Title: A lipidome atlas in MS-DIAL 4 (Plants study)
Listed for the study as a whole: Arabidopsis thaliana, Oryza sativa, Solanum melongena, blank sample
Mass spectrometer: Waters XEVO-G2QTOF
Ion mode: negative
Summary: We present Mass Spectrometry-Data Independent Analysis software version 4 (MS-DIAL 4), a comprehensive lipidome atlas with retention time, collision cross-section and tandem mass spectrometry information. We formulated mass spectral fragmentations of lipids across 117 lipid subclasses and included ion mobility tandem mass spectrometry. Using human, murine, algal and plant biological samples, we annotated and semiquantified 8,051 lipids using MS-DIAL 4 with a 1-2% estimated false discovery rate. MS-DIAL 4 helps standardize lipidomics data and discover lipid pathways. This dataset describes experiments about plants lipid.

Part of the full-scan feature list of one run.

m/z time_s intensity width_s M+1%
125.873 3 6.5e2 3 -
207.835 3 5.4e2 1 -
124.052 3 2.8e2 3 -
144.881 4 2.7e2 1 -
189.861 4 2.8e2 5 -
297.873 4 3.4e2 3 -
162.841 4 2.9e2 1 -
229.873 5 6.5e2 2 -
256.956 5 4.8e2 3 -
160.839 5 3.2e2 2 -
190.931 5 3.0e2 2 -
217.866 5 3.2e2 4 -
135.903 6 2.7e2 3 -
320.719 6 2.9e2 3 -
239.904 6 5.8e2 3 -
207.839 6 4.1e2 2 -
313.970 6 3.3e2 2 -
299.004 6 4.0e2 3 -
107.025 6 2.7e2 1 -
261.894 7 3.7e2 4 -
305.937 7 3.5e2 5 -
148.051 7 3.0e2 1 -
243.904 7 3.1e2 2 -
256.953 7 5.6e2 3 -
135.903 7 2.7e2 2 -
235.924 8 3.7e2 3 -
110.040 8 2.8e2 2 -
163.849 8 2.7e2 4 -
303.942 9 3.9e2 3 -
162.839 9 3.3e2 7 -
174.957 9 2.7e2 5 -
158.974 9 6.0e2 2 -
101.936 9 2.6e2 3 -
116.930 9 2.4e2 3 -
217.866 9 3.8e2 3 -
102.949 9 2.6e2 2 -
341.914 10 3.2e2 4 -
259.817 10 2.8e2 4 -
313.971 10 3.9e2 4 -
187.866 10 3.1e2 1 -
